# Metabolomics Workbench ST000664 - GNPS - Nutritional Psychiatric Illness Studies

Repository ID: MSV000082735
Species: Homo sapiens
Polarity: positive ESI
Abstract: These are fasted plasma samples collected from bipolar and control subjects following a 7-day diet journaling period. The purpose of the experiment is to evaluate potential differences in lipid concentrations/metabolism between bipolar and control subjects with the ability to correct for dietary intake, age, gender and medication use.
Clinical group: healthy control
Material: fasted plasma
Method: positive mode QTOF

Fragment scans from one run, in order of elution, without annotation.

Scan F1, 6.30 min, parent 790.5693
strong (above 50% of base peak) | 790.567
medium (15-50%) | 782.564 184.073
weak (below 15%) | 758.557 649.517

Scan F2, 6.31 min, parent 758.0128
strong (above 50% of base peak) | 184.074
medium (15-50%) | 756.138
weak (below 15%) | 496.339 185.169 185.069 184.964 184.851 125.001 86.098

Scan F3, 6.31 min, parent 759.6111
strong (above 50% of base peak) | 184.074
medium (15-50%) | 757.140 185.076
weak (below 15%) | 576.506 497.342 496.339 184.963 184.851 125.001 86.098

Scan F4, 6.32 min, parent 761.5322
strong (above 50% of base peak) | 185.077 184.074
medium (15-50%) | 186.078
weak (below 15%) | 759.139 187.081 125.000

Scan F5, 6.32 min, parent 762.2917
strong (above 50% of base peak) | 184.073
medium (15-50%) | 186.077 185.076
weak (below 15%) | 760.145 187.081

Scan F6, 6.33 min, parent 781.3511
strong (above 50% of base peak) | 722.474 598.482 184.074
medium (15-50%) | 758.571 721.475 597.486 576.500
weak (below 15%) | 761.581 760.579 759.567 745.478 621.489 185.076 146.982

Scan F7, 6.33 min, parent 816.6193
strong (above 50% of base peak) | 758.567
medium (15-50%) | 184.074
weak (below 15%) | 816.619

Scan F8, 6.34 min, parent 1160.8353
strong (above 50% of base peak) | 782.565 780.547 758.569
medium (15-50%) | 1160.838 805.548 804.554 781.553 759.574 184.075
weak (below 15%) | 806.561 783.584 783.550 770.565 760.573 721.493

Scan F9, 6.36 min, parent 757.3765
strong (above 50% of base peak) | 184.073
weak (below 15%) | 185.077

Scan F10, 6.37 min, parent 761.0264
strong (above 50% of base peak) | 184.073
medium (15-50%) | 185.076
weak (below 15%) | 186.077 125.000

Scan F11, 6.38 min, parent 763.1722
strong (above 50% of base peak) | 186.078 184.073
medium (15-50%) | 185.076
weak (below 15%) | 761.124 760.585 760.158 759.565 748.543 746.567 705.572 622.483 600.550 187.079 125.000

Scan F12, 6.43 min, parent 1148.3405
strong (above 50% of base peak) | 758.566
medium (15-50%) | 808.581 780.552 746.561 184.075
weak (below 15%) | 806.564 785.587 784.606 784.567 763.511 759.587 759.556 754.593 747.557 721.505 721.470 692.557

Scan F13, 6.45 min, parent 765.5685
strong (above 50% of base peak) | 580.535
medium (15-50%) | 624.503 579.531

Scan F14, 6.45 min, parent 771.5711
strong (above 50% of base peak) | 771.568
medium (15-50%) | 582.538 184.073
weak (below 15%) | 759.565 758.568 754.542 753.578 581.535 580.541 185.074

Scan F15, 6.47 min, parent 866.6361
strong (above 50% of base peak) | 808.581
medium (15-50%) | 866.633
weak (below 15%) | 184.073

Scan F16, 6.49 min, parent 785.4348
strong (above 50% of base peak) | 184.074
medium (15-50%) | 783.067 185.076
weak (below 15%) | 184.964 125.001 86.098

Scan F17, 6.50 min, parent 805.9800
strong (above 50% of base peak) | 785.585 784.582 747.487 184.074
medium (15-50%) | 786.587 623.500
weak (below 15%) | 601.516 185.076

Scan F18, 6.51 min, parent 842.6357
strong (above 50% of base peak) | 784.581
weak (below 15%) | 842.632 184.074

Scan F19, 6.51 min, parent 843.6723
strong (above 50% of base peak) | 785.586
weak (below 15%) | 784.580 184.074

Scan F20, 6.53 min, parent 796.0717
strong (above 50% of base peak) | 785.583 784.582 184.075
medium (15-50%) | 579.532
weak (below 15%) | 796.071 748.496 747.493 624.501 623.501 580.538

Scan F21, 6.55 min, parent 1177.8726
strong (above 50% of base peak) | 785.584 784.585
medium (15-50%) | 786.589
weak (below 15%) | 806.567 787.589 184.075

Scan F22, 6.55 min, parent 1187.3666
strong (above 50% of base peak) | 806.562 784.580
medium (15-50%) | 1187.352 808.585 772.584
weak (below 15%) | 809.580 807.572 785.587 782.562 758.572 747.494 184.074

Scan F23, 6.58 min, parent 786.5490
strong (above 50% of base peak) | 184.074
medium (15-50%) | 186.078 185.077
weak (below 15%) | 784.067

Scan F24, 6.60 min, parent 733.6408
strong (above 50% of base peak) | 184.074
medium (15-50%) | 185.077
weak (below 15%) | 715.599 186.078

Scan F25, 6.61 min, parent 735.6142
strong (above 50% of base peak) | 184.074
medium (15-50%) | 185.077
weak (below 15%) | 733.213 125.001

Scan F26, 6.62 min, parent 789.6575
strong (above 50% of base peak) | 731.603
medium (15-50%) | 730.485 184.074
weak (below 15%) | 784.583 772.582 606.494

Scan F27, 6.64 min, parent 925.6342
strong (above 50% of base peak) | 731.602
medium (15-50%) | 925.633 184.073

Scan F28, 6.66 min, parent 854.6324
strong (above 50% of base peak) | 796.583
medium (15-50%) | 854.634
weak (below 15%) | 184.073

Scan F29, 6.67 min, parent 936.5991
strong (above 50% of base peak) | 742.573
medium (15-50%) | 936.601
weak (below 15%) | 184.074

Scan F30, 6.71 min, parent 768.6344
strong (above 50% of base peak) | 184.074
medium (15-50%) | 760.584
weak (below 15%) | 766.122 627.526 125.001

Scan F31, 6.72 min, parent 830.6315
strong (above 50% of base peak) | 772.579
medium (15-50%) | 184.074
weak (below 15%) | 771.482

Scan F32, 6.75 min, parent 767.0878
strong (above 50% of base peak) | 626.520 184.074
medium (15-50%) | 625.521
weak (below 15%) | 765.098 760.584 708.526 707.510 185.079

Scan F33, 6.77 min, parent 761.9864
strong (above 50% of base peak) | 184.075
medium (15-50%) | 185.077
weak (below 15%) | 759.141 125.002

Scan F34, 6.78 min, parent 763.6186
strong (above 50% of base peak) | 184.075
medium (15-50%) | 186.079 185.077
weak (below 15%) | 761.146 187.080

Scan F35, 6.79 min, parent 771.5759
strong (above 50% of base peak) | 760.581 184.074
weak (below 15%) | 761.587 723.490 599.499 185.077

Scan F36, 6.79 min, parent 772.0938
strong (above 50% of base peak) | 761.582 760.581 184.074
weak (below 15%) | 762.590 724.493 723.491 600.504 599.497 185.077

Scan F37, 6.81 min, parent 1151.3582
strong (above 50% of base peak) | 782.562 760.583
medium (15-50%) | 1151.354
weak (below 15%) | 783.567 761.586 723.488 184.075

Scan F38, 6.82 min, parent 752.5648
strong (above 50% of base peak) | 611.532 362.277
medium (15-50%) | 392.282 391.280 390.278 389.293 388.291 387.289 363.281 361.275
weak (below 15%) | 734.516 610.534 609.525 486.288 485.285 366.269 365.267 364.265 293.306

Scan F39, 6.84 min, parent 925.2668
strong (above 50% of base peak) | 925.269
medium (15-50%) | 371.104
weak (below 15%) | 890.245 874.178 834.608 834.581 834.563 810.606 520.150 446.111 445.122 430.089 429.090 372.101 356.075 355.070 342.024 341.021 297.089 282.059 281.051 184.074

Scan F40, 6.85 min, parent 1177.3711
strong (above 50% of base peak) | 1177.375 760.585
medium (15-50%) | 834.595 810.593 808.573 786.600 783.578 782.566 761.594 184.074
weak (below 15%) | 834.648 833.629 833.585 832.568 811.602 811.576 787.599 784.604 784.565 762.587 761.565 723.492

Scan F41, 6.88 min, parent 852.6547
strong (above 50% of base peak) | 794.604
medium (15-50%) | 852.666 184.074

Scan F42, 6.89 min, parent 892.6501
strong (above 50% of base peak) | 834.594
weak (below 15%) | 892.647 184.074

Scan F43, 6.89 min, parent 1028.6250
strong (above 50% of base peak) | 834.592
weak (below 15%) | 833.560 810.595 184.073

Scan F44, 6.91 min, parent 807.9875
strong (above 50% of base peak) | 787.603 786.599
medium (15-50%) | 788.603 184.074
weak (below 15%) | 749.511 625.515 185.077

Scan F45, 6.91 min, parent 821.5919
strong (above 50% of base peak) | 810.591 184.073
weak (below 15%) | 788.609 649.519 185.077

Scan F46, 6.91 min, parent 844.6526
strong (above 50% of base peak) | 786.597
medium (15-50%) | 844.649
weak (below 15%) | 184.074

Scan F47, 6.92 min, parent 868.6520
strong (above 50% of base peak) | 810.600
medium (15-50%) | 868.651
weak (below 15%) | 184.073

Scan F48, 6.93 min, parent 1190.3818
strong (above 50% of base peak) | 808.579 786.597
medium (15-50%) | 1190.381
weak (below 15%) | 809.582 787.596 749.509 184.073

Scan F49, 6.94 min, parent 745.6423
strong (above 50% of base peak) | 604.537 184.074
weak (below 15%) | 603.533

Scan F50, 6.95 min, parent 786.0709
strong (above 50% of base peak) | 184.074
medium (15-50%) | 784.078
weak (below 15%) | 524.371 185.170 185.069 184.964 184.851 125.001 86.098

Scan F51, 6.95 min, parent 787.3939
strong (above 50% of base peak) | 184.074
medium (15-50%) | 785.077 185.076
weak (below 15%) | 525.375 184.964 125.001 86.098

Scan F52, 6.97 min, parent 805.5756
strong (above 50% of base peak) | 805.571
weak (below 15%) | 802.990 787.597 786.598 783.586 782.568 765.490 765.455 746.546 665.453 664.265 663.438 651.544 603.529 506.358 506.297 504.321 503.335 502.329 447.277 185.076 184.073

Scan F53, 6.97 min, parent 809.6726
strong (above 50% of base peak) | 184.074
medium (15-50%) | 750.512 626.518
weak (below 15%) | 791.638 786.593 749.507 625.516 604.535

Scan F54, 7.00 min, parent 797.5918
strong (above 50% of base peak) | 786.600 184.074
medium (15-50%) | 749.507
weak (below 15%) | 787.598 625.514 185.076

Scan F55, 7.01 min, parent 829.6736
strong (above 50% of base peak) | 829.673
medium (15-50%) | 184.073
weak (below 15%) | 811.665 771.619 465.344

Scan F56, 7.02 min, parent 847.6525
strong (above 50% of base peak) | 847.642 789.606
medium (15-50%) | 788.609 184.074

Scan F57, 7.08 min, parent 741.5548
strong (above 50% of base peak) | 741.562
medium (15-50%) | 682.481 600.523
weak (below 15%) | 720.571 707.589 682.502 600.580 599.528 363.292 279.266 269.289 195.037 184.072

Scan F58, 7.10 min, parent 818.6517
strong (above 50% of base peak) | 760.583 184.074
medium (15-50%) | 759.527
weak (below 15%) | 815.976 633.579

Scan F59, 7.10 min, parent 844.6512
strong (above 50% of base peak) | 786.598
medium (15-50%) | 844.641
weak (below 15%) | 184.074

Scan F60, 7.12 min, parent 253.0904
strong (above 50% of base peak) | 195.036 116.969
medium (15-50%) | 59.063
weak (below 15%) | 253.088

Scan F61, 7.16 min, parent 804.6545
strong (above 50% of base peak) | 746.604
weak (below 15%) | 804.652 184.073

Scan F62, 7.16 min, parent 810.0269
strong (above 50% of base peak) | 184.074
weak (below 15%) | 626.520

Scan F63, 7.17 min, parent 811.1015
strong (above 50% of base peak) | 184.074
weak (below 15%) | 811.098 809.585 787.593 786.602 185.077
